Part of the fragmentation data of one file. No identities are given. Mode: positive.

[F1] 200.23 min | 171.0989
52.9403 41
70.9458 20
72.9362 32
94.9729 17
97.9386 100
144.0809 22
153.0407 4

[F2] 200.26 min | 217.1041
43.0556 49
45.0318 14
51.9381 24
55.9345 3
80.9466 41
86.0964 75
90.9760 20
139.0297 27
141.8727 7
154.9413 49
156.8653 30
184.8612 16
217.1040 100

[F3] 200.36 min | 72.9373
40.0264 12
41.0394 12
42.0338 43
43.0180 34
44.0498 85
44.9972 21
45.0338 87
46.0651 4
55.9345 100
56.0487 7
57.0585 21
70.0654 26
72.9368 80

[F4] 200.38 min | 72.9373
41.0399 16
43.0175 17
43.1585 3
44.0500 14
45.0345 36
45.0469 16
46.0647 24
55.9349 60
72.9367 100

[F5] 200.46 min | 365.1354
87.0586 7
203.0503 20
224.0559 3
229.8975 1
234.9232 10
243.0952 9
252.9913 2
262.2024 4
274.8301 1
318.7801 6
320.2141 5
322.3365 9
333.2174 14
365.1356 100

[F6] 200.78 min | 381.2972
59.0473 10
82.9453 7
171.0602 27
173.0917 35
204.1012 23
272.8109 18
319.9897 19
328.7797 19
345.2020 15
381.2946 100

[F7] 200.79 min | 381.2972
71.0860 21
88.9775 16
90.9750 23
91.9758 4
100.1097 7
228.1658 13
238.1430 2
243.1988 23
259.2387 12
261.0920 3
288.2668 12
327.1375 4
337.1370 16
350.2333 1
381.2966 100

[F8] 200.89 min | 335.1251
89.0614 70
90.9760 27
133.0269 27
198.9256 35
200.0203 41
209.0752 14
258.9955 12
280.1361 14
303.2270 3
335.1219 100

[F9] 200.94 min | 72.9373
44.0501 30
45.0334 44
45.0573 2
55.9345 39
72.9371 100

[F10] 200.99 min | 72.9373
41.0380 10
43.0178 16
44.0501 72
45.0342 65
55.9347 87
56.9657 9
72.9377 100

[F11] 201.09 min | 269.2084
64.0180 47
64.9778 63
73.0404 70
152.0130 20
199.1739 16
201.0964 61
205.0616 74
213.1239 36
223.0520 100
223.0889 12
237.0301 54

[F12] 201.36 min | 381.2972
46.0658 69
67.0145 15
88.9746 15
89.0561 10
121.0992 15
207.0006 42
213.1215 52
235.0304 8
268.9228 50
268.9556 17
291.2337 10
313.1718 31
315.1789 26
317.8375 36
321.1031 25
321.1564 3
381.2917 100

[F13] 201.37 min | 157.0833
43.0530 29
50.9523 19
59.0685 100
59.0904 11
83.9296 16
83.9425 5
92.9638 20
94.9420 7
96.9373 83
97.0997 52
100.9305 41
112.0874 11
142.0727 32

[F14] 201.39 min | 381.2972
46.0661 19
83.0847 8
90.0198 6
100.1106 38
149.0956 18
172.8588 36
213.0046 17
245.7960 14
294.2051 5
349.2232 16
381.2980 100

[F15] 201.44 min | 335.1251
71.0871 19
100.1108 14
131.0843 17
154.9859 10
184.8831 9
247.1661 14
258.9848 9
267.2029 12
303.1974 2
335.1237 100

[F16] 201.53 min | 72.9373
41.0378 9
42.0331 10
44.0496 13
45.0337 46
46.0658 9
46.7173 2
55.9341 29
72.9369 100

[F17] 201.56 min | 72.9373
41.0377 6
43.0186 70
43.1770 3
44.0500 39
45.0342 73
45.0528 25
45.1812 3
55.9347 29
56.0469 3
58.0604 6
72.9371 100

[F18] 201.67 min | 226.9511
73.0384 11
81.0702 9
90.9764 100
134.9913 5
143.9727 5
167.0176 14
186.0617 6
197.0254 4

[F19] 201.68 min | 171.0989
45.0322 31
51.9396 21
52.9474 10
82.9787 9
83.9299 10
92.9677 100
94.9755 41
97.0409 54
98.9325 41
98.9591 48
113.9246 14
136.0269 12
143.0820 67
143.1102 7

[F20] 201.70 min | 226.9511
61.0379 14
67.9334 4
90.9771 100
100.1111 8
167.0153 13
197.0250 9

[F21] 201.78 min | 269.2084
57.0688 32
61.0397 100
73.0381 96
157.0458 23
167.8587 25

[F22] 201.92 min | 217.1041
55.9344 19
79.0559 36
79.0985 1
80.9469 17
80.9679 2
84.9333 4
90.9759 4
140.8699 8
156.8674 27
157.0751 8
167.8560 14
176.0859 5
217.1022 100

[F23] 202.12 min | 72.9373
42.0332 12
42.9996 10
43.0174 6
43.0362 11
44.0135 15
44.0498 37
45.0346 86
55.9347 76
57.0578 9
63.6142 4
72.9372 100

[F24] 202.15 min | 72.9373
41.0385 7
42.0324 3
43.0166 3
44.0496 46
45.0333 46
45.1054 4
55.9339 44
72.9367 100

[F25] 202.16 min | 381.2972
59.0603 20
59.0863 1
175.1089 15
186.9725 3
209.0789 2
221.2227 4
273.7862 10
279.1183 13
295.1928 14
318.7950 2
381.2957 100

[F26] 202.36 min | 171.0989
51.0640 23
53.9468 79
53.9694 5
57.9349 100
79.9499 22
88.9773 68
133.0733 58

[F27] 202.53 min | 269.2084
61.0408 73
71.0844 61
159.1098 26
163.1476 31
163.8853 55
168.1328 31
209.0342 13
219.0325 68
226.2481 50
252.2344 44
269.2107 100

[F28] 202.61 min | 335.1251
45.0325 9
46.0644 17
64.9776 3
87.9785 5
90.9759 12
100.0382 8
133.0993 17
133.1354 1
215.1061 4
226.9054 8
247.1492 4
271.2022 1
335.1222 100

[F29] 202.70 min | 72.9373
41.0387 11
42.0342 63
43.0176 26
44.0498 62
45.0339 56
45.0524 9
55.9349 100
56.0490 35
57.0557 11
70.0669 26
72.9364 50

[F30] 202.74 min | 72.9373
42.0340 26
44.0501 35
45.0336 78
45.0523 14
55.0536 10
55.9345 90
57.0338 13
70.0656 14
72.9376 100

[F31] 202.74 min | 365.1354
58.0740 10
82.9455 14
90.9770 20
135.1100 8
185.0380 1
203.0493 3
223.0699 10
243.0983 7
244.8647 4
274.7942 2
318.7801 10
320.2085 4
333.1673 20
333.2237 4
333.2546 1
365.1340 100

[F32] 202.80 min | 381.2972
47.0618 7
90.9712 10
147.0788 15
157.0984 7
173.0896 6
212.8260 3
269.1956 3
305.1139 6
317.0717 6
321.1731 15
321.2410 1
333.0476 8
335.1832 2
352.6817 4
381.2961 100

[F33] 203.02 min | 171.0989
56.9652 53
65.0197 18
68.9349 40
72.0462 100
83.0504 53
96.0176 62
96.9384 22
97.8857 10
97.9349 96
128.0582 91

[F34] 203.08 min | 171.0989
53.9389 35
72.0830 32
88.9330 100
88.9706 4

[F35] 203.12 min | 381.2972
45.0338 18
64.9767 11
97.0993 4
100.1097 32
165.1611 5
185.9954 6
194.9992 6
209.1600 4
265.9929 2
312.9815 11
318.0792 9
321.0187 6
323.2458 13
337.8183 2
364.3471 9
381.2947 100

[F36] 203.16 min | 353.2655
71.0842 33
72.0822 62
90.9762 16
116.1037 17
211.1075 10
215.0824 24
239.0008 3
265.1539 3
273.1124 8
308.2553 35
321.1421 5
353.2628 100

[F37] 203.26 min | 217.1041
55.9338 33
71.0863 56
80.9495 2
84.9377 28
140.8681 12
147.0768 13
156.8667 41
184.8611 29
185.0805 7
185.8620 11
217.1036 100

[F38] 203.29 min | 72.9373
42.0319 21
43.0186 7
44.0112 10
44.0494 65
44.3922 7
45.0340 90
55.9346 100
57.0577 5
70.0659 36
70.0894 4
72.9369 83

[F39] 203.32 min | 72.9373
41.0131 11
41.0262 15
42.0340 20
43.0546 10
44.0501 66
45.0337 69
45.0529 15
55.9346 60
56.0494 12
72.9368 100

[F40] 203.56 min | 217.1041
51.9401 23
84.9400 9
141.8731 3
142.9079 31
156.8657 70
167.8566 49
171.8476 8
184.8543 8
184.9503 38
199.1153 33
217.1013 100

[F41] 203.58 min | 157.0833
52.9484 100
94.9438 12
96.9367 40
102.0418 16
111.0116 31
124.9517 8
129.0702 5

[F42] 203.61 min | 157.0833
44.0499 68
46.0272 37
52.9466 88
67.9349 47
73.0386 71
80.9617 44
83.9275 27
84.9277 28
94.9417 75
96.9365 100
99.0208 23

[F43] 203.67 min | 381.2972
73.0399 21
90.9761 19
147.0808 74
169.1317 100
169.1775 5
186.9770 36
188.1163 15
230.7970 75
245.8696 40
322.1777 63
349.1874 49
349.2364 98

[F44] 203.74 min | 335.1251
90.9741 18
96.9382 18
133.0963 8
178.8830 3
226.8940 28
234.1816 13
269.2240 1
289.1235 10
335.1242 100

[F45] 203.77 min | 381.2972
64.9759 8
69.0694 24
73.0638 24
95.0840 7
111.1149 13
176.9176 5
181.0997 4
195.1207 5
239.1203 2
313.9187 19
381.2958 100

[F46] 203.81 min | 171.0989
57.0347 49
57.9360 40
64.9779 51
69.0691 58
72.9372 33
84.9612 29
93.9722 37
94.9719 92
97.0661 8
97.9374 30
107.0839 100
107.1040 15
126.1116 54
128.1460 13

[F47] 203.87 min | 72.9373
43.0176 17
44.0495 10
45.0339 67
45.3097 5
55.0171 6
55.9341 59
72.9375 100

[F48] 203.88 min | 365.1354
59.0501 5
61.0257 3
64.9785 9
90.9771 8
126.0516 4
135.0818 5
185.0400 7
196.9729 2
199.9449 8
203.0482 10
220.9062 5
243.0905 9
262.2143 7
275.2011 2
333.9633 6
334.0005 1
350.1701 5
365.1360 100

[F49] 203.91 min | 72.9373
42.0334 10
44.0491 14
45.0340 33
46.0638 10
55.9339 83
56.0482 6
72.9371 100

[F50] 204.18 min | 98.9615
70.9434 8
80.9735 100

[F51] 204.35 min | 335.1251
43.0193 3
45.0331 25
90.9763 20
228.7979 10
245.7936 3
258.9935 6
263.1311 33
263.1985 2
276.9478 17
335.1272 100

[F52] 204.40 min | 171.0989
55.0545 100
73.0380 27
93.9628 9
93.9724 20
94.9749 21
96.9259 45
96.9376 58
97.9342 21
111.0356 14
111.0707 51
126.8733 26

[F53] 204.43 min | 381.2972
57.0715 88
64.9778 100
90.9732 38
99.0763 10
121.0597 18
147.0837 98
193.1095 32
247.2423 56
255.0593 55
291.8368 53
297.0286 17
313.1692 44
321.1304 27
349.2332 38

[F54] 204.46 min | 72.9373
41.0387 16
43.0173 11
43.0364 4
45.0163 20
45.0335 39
45.0523 8
55.9346 71
55.9566 5
56.0482 3
72.9370 100

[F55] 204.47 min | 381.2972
64.9757 11
73.0394 73
95.0104 19
211.0957 9
225.9290 7
231.1985 11
267.1509 4
280.1676 22
312.9221 15
317.8697 25
326.1933 29
381.2935 100

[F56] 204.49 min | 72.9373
42.0419 23
43.0185 15
44.0125 5
44.0496 14
45.0342 99
53.9388 17
55.9339 68
57.0315 8
72.9368 100

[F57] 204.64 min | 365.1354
45.0312 3
105.0302 3
185.0434 5
203.0519 5
219.1001 6
243.1013 10
253.9051 4
262.2083 8
274.7942 3
278.0268 7
300.9041 3
308.2983 5
329.1749 9
332.8650 13
332.9291 1
333.2386 3
365.1344 100

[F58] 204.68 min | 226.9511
41.0401 26
90.9762 100
125.0695 22
137.0048 27
167.0177 43
167.8548 6
170.1458 13
173.1312 7
197.0256 5
209.1263 7

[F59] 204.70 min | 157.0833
49.9451 39
51.9400 25
52.9487 100
55.0556 28
83.9649 33
94.9428 33
96.0465 40
96.9362 37
97.0270 42
97.1000 17
129.0652 6
157.0828 22

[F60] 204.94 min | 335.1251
167.0264 5
290.8685 6
303.1505 17
335.1223 100

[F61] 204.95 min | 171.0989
43.0533 49
55.0554 14
74.9321 50
94.9735 100
95.0471 26
97.9351 69
98.9583 5
109.9648 75
139.8832 4

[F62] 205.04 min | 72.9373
43.0176 14
44.0480 9
45.0332 30
45.1880 8
46.0659 17
55.0539 13
55.7373 6
55.9347 100
56.0496 7
72.9373 91

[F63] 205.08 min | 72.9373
42.9995 11
43.0182 9
45.0142 12
45.0331 68
55.0533 13
55.9343 67
56.4550 3
72.9368 100

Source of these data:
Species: Homo sapiens
Mass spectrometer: 6545 Q-TOF LC/MS
Study: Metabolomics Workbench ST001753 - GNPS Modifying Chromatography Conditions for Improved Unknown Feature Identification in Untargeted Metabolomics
